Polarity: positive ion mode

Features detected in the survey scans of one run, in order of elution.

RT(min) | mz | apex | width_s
3.22 | 665.855 | 6.1e3 | 2
3.22 | 598.821 | 6.6e3 | 2
3.22 | 414.209 | 6.5e3 | 2
3.22 | 669.006 | 5.9e3 | 2
3.22 | 769.859 | 5.8e3 | 2
3.23 | 646.579 | 8.4e3 | 2
3.23 | 376.223 | 7.8e3 | 3
3.23 | 788.841 | 6.1e3 | 3
3.23 | 526.231 | 6.0e3 | 2
3.23 | 560.970 | 2.1e4 | 2
3.23 | 784.484 | 1.2e4 | 2
3.23 | 672.437 | 1.0e4 | 1
3.23 | 840.947 | 7.0e3 | 3
3.23 | 593.811 | 6.2e3 | 2
3.24 | 431.709 | 1.5e4 | 2
3.24 | 392.752 | 8.2e3 | 2
3.24 | 602.816 | 7.9e3 | 2
3.24 | 646.328 | 7.7e3 | 2
3.24 | 690.406 | 7.1e3 | 2
3.24 | 406.191 | 1.3e4 | 3
3.24 | 739.395 | 6.1e3 | 3
3.25 | 545.306 | 2.6e4 | 2
3.25 | 560.053 | 1.6e4 | 2
3.25 | 645.343 | 1.0e4 | 2
3.25 | 645.597 | 1.0e4 | 2
3.25 | 746.061 | 5.9e3 | 2
3.25 | 545.557 | 3.5e4 | 2
3.25 | 545.301 | 2.7e4 | 2
3.25 | 726.735 | 1.9e4 | 2
3.25 | 559.802 | 1.4e4 | 2
3.25 | 671.840 | 9.4e3 | 3
3.25 | 625.648 | 8.9e3 | 2
3.25 | 555.037 | 7.2e3 | 2
3.25 | 555.293 | 7.0e3 | 2
3.25 | 580.310 | 6.9e3 | 1
3.26 | 545.550 | 2.9e4 | 3
3.26 | 427.884 | 2.0e4 | 2
3.26 | 279.096 | 7.6e3 | 3
3.26 | 622.348 | 5.0e4 | 2
3.26 | 633.340 | 2.4e4 | 2
